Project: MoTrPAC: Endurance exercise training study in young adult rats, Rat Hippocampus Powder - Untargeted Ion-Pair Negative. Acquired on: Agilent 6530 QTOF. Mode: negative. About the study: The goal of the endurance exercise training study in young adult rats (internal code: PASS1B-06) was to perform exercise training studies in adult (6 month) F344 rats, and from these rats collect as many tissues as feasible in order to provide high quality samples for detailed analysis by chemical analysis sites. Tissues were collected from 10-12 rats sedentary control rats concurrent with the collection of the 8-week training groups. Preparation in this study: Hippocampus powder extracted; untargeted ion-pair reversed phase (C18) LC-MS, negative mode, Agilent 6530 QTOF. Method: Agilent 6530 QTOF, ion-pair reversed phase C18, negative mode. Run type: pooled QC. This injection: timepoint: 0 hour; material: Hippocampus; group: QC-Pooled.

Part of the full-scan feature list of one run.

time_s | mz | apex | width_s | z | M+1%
123 | 558.966 | 1.3e3 | 17 | - | -
124 | 498.979 | 1.3e3 | 16 | - | -
124 | 561.008 | 1.3e3 | 8 | - | -
124 | 545.018 | 1.2e3 | 17 | - | -
125 | 463.013 | 1.7e3 | 19 | - | -
125 | 556.972 | 1.7e3 | 21 | - | -
125 | 496.978 | 1.5e3 | 13 | - | -
125 | 220.008 | 1.2e3 | 13 | - | -
126 | 381.010 | 1.2e3 | 21 | - | -
130 | 409.129 | 1.8e3 | 9 | - | -
130 | 580.170 | 1.3e3 | 6 | - | -
130 | 497.153 | 1.1e3 | 6 | - | -
131 | 180.067 | 2.7e3 | 10 | - | -
131 | 459.123 | 1.7e3 | 5 | - | -
131 | 415.148 | 1.5e3 | 7 | - | -
132 | 568.224 | 1.8e3 | 6 | - | -
132 | 486.222 | 1.8e3 | 5 | - | -
132 | 250.952 | 1.7e3 | 8 | - | -
132 | 333.143 | 1.7e3 | 9 | - | -
132 | 530.187 | 1.5e3 | 7 | - | -
132 | 612.193 | 1.4e3 | 7 | - | -
132 | 605.165 | 1.3e3 | 4 | - | -
132 | 536.207 | 1.2e3 | 4 | - | -
132 | 520.154 | 1.1e3 | 5 | - | -
132 | 618.217 | 1.1e3 | 8 | - | -
132 | 430.223 | 9.9e2 | 4 | - | -
133 | 480.202 | 2.0e3 | 8 | - | -
133 | 562.206 | 1.7e3 | 6 | - | -
133 | 215.065 | 1.0e3 | 6 | - | -
133 | 649.120 | 9.7e2 | 7 | - | -
134 | 491.133 | 2.1e3 | 11 | - | -
134 | 236.004 | 1.5e3 | 10 | - | -
134 | 573.131 | 1.1e3 | 7 | - | -
135 | 552.058 | 2.0e3 | 11 | - | -
135 | 458.102 | 1.2e3 | 12 | - | -
136 | 376.098 | 1.2e3 | 8 | - | -
137 | 781.120 | 1.3e3 | 7 | - | -
137 | 634.062 | 1.2e3 | 9 | - | -
137 | 446.066 | 1.1e3 | 14 | - | -
137 | 480.985 | 1.1e3 | 5 | - | -
